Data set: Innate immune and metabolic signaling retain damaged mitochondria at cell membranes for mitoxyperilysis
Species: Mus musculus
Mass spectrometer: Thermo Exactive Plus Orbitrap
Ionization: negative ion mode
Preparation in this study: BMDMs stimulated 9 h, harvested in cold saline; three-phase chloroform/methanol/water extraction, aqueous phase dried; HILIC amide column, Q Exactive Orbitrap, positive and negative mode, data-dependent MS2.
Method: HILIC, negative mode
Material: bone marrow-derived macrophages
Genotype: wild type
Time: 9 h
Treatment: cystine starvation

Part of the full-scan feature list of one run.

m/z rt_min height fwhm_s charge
201.0768 8.98 7.1e4 78 -
179.0381 8.98 7.0e4 10 -
185.1117 8.98 6.7e4 10 -
135.0451 8.98 6.6e4 12 -
183.1026 8.98 6.6e4 15 -
227.1288 8.98 6.6e4 32 -
297.1341 8.98 6.5e4 17 -
269.2482 8.98 6.5e4 10 -
116.0353 8.98 6.5e4 27 -
185.1183 8.98 6.3e4 10 -
217.1080 8.98 6.3e4 19 -
267.0903 8.98 6.1e4 12 -
199.1703 8.98 5.9e4 10 -
119.9760 8.98 5.8e4 195 -
241.2172 8.98 5.7e4 12 -
113.0357 8.98 5.7e4 10 -
864.5742 8.98 5.5e4 71 -
230.1218 8.98 5.4e4 24 -
159.1027 8.98 5.4e4 15 -
463.2645 8.98 5.3e4 10 -
213.1859 8.98 5.1e4 10 -
160.0404 8.98 5.1e4 32 -
334.1329 8.98 5.0e4 15 -
112.9993 8.98 4.9e4 17 -
439.2253 8.98 4.8e4 27 -
95.0250 8.98 4.7e4 27 -
858.5268 8.98 4.7e4 39 -
213.1131 8.98 4.5e4 12 -
183.0662 8.98 4.5e4 20 -
297.2433 8.98 4.4e4 24 -
138.9706 8.98 4.4e4 37 -
241.9960 8.98 4.3e4 20 -
307.0772 8.98 4.2e4 10 -
201.1132 9.02 8.0e5 15 1
241.0829 9.02 6.9e5 10 1
215.0514 9.02 3.8e5 39 1
172.9914 9.02 3.7e5 27 -
172.9986 9.02 2.3e5 20 -
321.0911 9.02 1.3e5 27 -
223.0199 9.02 1.2e5 10 -
305.0226 9.02 1.0e5 10 -
301.1039 9.02 9.2e4 12 -
158.9391 9.02 8.8e4 24 -
111.0088 9.02 8.7e4 15 -
174.9957 9.02 7.6e4 17 -
192.0338 9.02 6.4e4 27 -
74.0060 9.02 6.2e4 22 -
175.0612 9.02 6.1e4 20 -
96.9766 9.02 5.9e4 29 -
143.0349 9.02 5.5e4 27 -
168.9787 9.02 4.8e4 10 -
116.9725 9.06 8.4e5 17 -
78.9186 9.06 6.1e5 10 -
80.9166 9.06 5.8e5 10 -
249.9779 9.06 5.4e5 10 -
307.0975 9.06 2.9e5 12 -
201.8020 9.06 2.6e5 17 -
415.0943 9.06 2.2e5 15 -
118.9695 9.06 2.1e5 15 -
391.0500 9.10 7.9e5 17 1
74.0066 9.10 2.6e5 7 -
157.0506 9.10 2.1e5 19 -
193.0484 9.10 9.6e4 17 -
247.1185 9.10 6.4e4 22 -
216.1062 9.10 4.2e4 41 -
486.1831 9.14 3.1e5 10 1
187.0976 9.14 3.0e5 78 1
396.0871 9.14 2.6e5 17 1
450.2067 9.14 2.6e5 12 1
667.1914 9.14 1.1e5 12 -
171.0598 9.14 1.1e5 15 -
575.1821 9.14 9.7e4 15 1
449.0086 9.14 9.3e4 15 -
255.0876 9.14 7.9e4 29 -
433.0165 9.14 7.1e4 12 -
418.0689 9.14 5.9e4 15 -
451.0055 9.14 5.7e4 15 -
229.1444 9.14 4.6e4 46 -
193.0462 9.14 4.2e4 17 -
186.9780 9.14 4.2e4 41 -
62.0481 9.14 4.2e4 12 -
202.0276 9.18 1.8e5 44 1
113.0244 9.18 9.6e4 54 -
117.0345 9.18 5.1e4 15 -
293.0963 9.22 3.3e5 12 1
384.7181 9.22 1.5e5 44 -
386.7152 9.22 1.4e5 44 -
270.0075 9.22 4.3e4 19 -
474.1469 9.22 4.1e4 12 -
158.0459 9.26 4.2e5 61 -
288.1273 9.26 3.9e5 37 -
324.7624 9.26 1.7e5 46 -
444.6737 9.26 1.1e5 44 -
442.6767 9.26 1.1e5 41 -
388.7123 9.26 7.2e4 46 -
137.0356 9.30 6.4e4 39 -
500.6350 9.30 6.0e4 39 -
286.7717 9.30 5.1e4 59 -
119.9470 9.34 7.1e5 73 -
208.8452 9.34 5.1e5 46 -
